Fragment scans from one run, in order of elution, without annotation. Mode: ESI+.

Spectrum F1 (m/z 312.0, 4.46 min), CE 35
peaks <- data.frame(mz = c(177.1, 179.0, 182.2, 204.0, 205.3, 206.0, 208.2, 209.1, 210.1, 211.0, 218.2, 241.8, 246.1, 247.0, 248.0, 249.0, 269.9, 282.1, 283.2, 284.0),
  intensity = c(8, 3, 3, 20, 3, 10, 3, 5, 6, 7, 2, 3, 62, 14, 31, 2, 59, 3, 16, 100))

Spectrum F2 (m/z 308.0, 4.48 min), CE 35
peaks <- data.frame(mz = c(175.0, 180.1, 202.0, 208.1, 209.1, 216.0, 238.1, 244.0, 245.1, 266.0, 280.0),
  intensity = c(8, 3, 27, 7, 8, 4, 3, 83, 11, 51, 100))

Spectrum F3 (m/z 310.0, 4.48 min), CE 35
peaks <- data.frame(mz = c(175.0, 176.9, 202.0, 203.9, 208.0, 209.0, 210.1, 211.1, 240.0, 244.1, 245.2, 246.1, 247.1, 267.9, 281.9),
  intensity = c(4, 5, 9, 18, 5, 6, 4, 2, 3, 28, 8, 57, 7, 55, 100))

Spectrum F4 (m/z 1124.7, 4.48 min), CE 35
peaks <- data.frame(mz = c(864.5, 994.6, 995.6, 1037.8, 1038.7, 1062.8, 1065.7, 1066.6, 1096.7, 1105.7, 1106.7),
  intensity = c(2, 5, 8, 2, 4, 2, 54, 100, 4, 12, 22))

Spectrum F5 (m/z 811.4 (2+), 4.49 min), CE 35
peaks <- data.frame(mz = c(308.3, 665.8, 666.6, 680.1, 681.0, 722.6, 723.5, 727.7, 736.6, 737.4, 787.8, 788.6, 793.2, 794.0, 801.7, 994.4, 1065.5, 1066.5, 1164.5, 1165.5, 1166.6, 1221.6, 1222.5, 1223.7),
  intensity = c(2, 7, 7, 47, 8, 13, 4, 4, 100, 16, 8, 14, 8, 5, 5, 4, 8, 4, 15, 12, 3, 7, 5, 2))

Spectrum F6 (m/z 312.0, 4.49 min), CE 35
peaks <- data.frame(mz = c(177.0, 179.0, 182.0, 204.0, 206.0, 208.2, 209.1, 210.1, 211.2, 218.1, 227.0, 242.1, 246.0, 247.1, 248.1, 249.1, 269.1, 269.9, 283.2, 284.0),
  intensity = c(6, 2, 2, 21, 8, 4, 3, 5, 5, 2, 2, 3, 65, 19, 33, 4, 6, 54, 14, 100))

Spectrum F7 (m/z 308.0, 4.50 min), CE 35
peaks <- data.frame(mz = c(175.1, 180.1, 202.0, 208.1, 209.0, 216.2, 238.1, 244.1, 245.2, 265.9, 280.0),
  intensity = c(10, 3, 29, 8, 9, 2, 2, 88, 12, 50, 100))

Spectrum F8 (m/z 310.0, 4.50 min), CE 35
peaks <- data.frame(mz = c(175.1, 177.1, 202.0, 204.0, 208.2, 209.1, 210.1, 211.2, 240.0, 244.0, 245.2, 246.0, 247.1, 267.9, 281.0, 282.0),
  intensity = c(3, 5, 9, 17, 5, 5, 3, 4, 2, 29, 9, 52, 7, 45, 3, 100))

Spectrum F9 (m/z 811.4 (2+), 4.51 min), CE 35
peaks <- data.frame(mz = c(439.0, 456.3, 665.8, 666.6, 679.8, 680.5, 722.7, 723.4, 727.7, 728.5, 736.6, 737.5, 788.2, 789.0, 793.1, 794.1, 801.6, 802.3, 994.4, 995.5, 1065.5, 1066.6, 1164.6, 1165.6, 1166.7, 1221.6, 1222.7, 1223.7),
  intensity = c(3, 2, 5, 8, 20, 40, 13, 3, 4, 4, 100, 21, 21, 4, 6, 6, 3, 2, 4, 2, 7, 5, 15, 15, 3, 6, 5, 3))

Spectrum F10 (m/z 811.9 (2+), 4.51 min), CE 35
peaks <- data.frame(mz = c(308.2, 665.8, 666.6, 680.3, 681.0, 722.8, 723.6, 727.8, 728.6, 736.8, 737.5, 788.6, 789.5, 793.5, 794.1, 802.2, 994.5, 995.5, 1065.4, 1066.5, 1067.5, 1164.6, 1165.6, 1166.6, 1221.5, 1222.6, 1223.6),
  intensity = c(3, 3, 13, 50, 22, 15, 6, 3, 6, 100, 45, 25, 3, 4, 8, 9, 3, 3, 4, 7, 4, 9, 17, 8, 2, 9, 3))

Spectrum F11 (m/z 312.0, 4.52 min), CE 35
peaks <- data.frame(mz = c(177.1, 179.0, 203.2, 204.0, 206.1, 208.1, 209.0, 210.1, 211.1, 226.9, 242.1, 246.0, 247.1, 248.0, 249.1, 270.0, 283.2, 284.0),
  intensity = c(7, 3, 2, 18, 9, 2, 3, 5, 7, 3, 4, 56, 14, 33, 4, 60, 8, 100))

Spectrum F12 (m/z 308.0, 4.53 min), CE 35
peaks <- data.frame(mz = c(175.0, 180.2, 202.0, 208.2, 209.1, 216.1, 222.9, 238.0, 244.0, 245.2, 266.0, 280.0),
  intensity = c(9, 3, 24, 6, 9, 3, 3, 4, 85, 11, 48, 100))

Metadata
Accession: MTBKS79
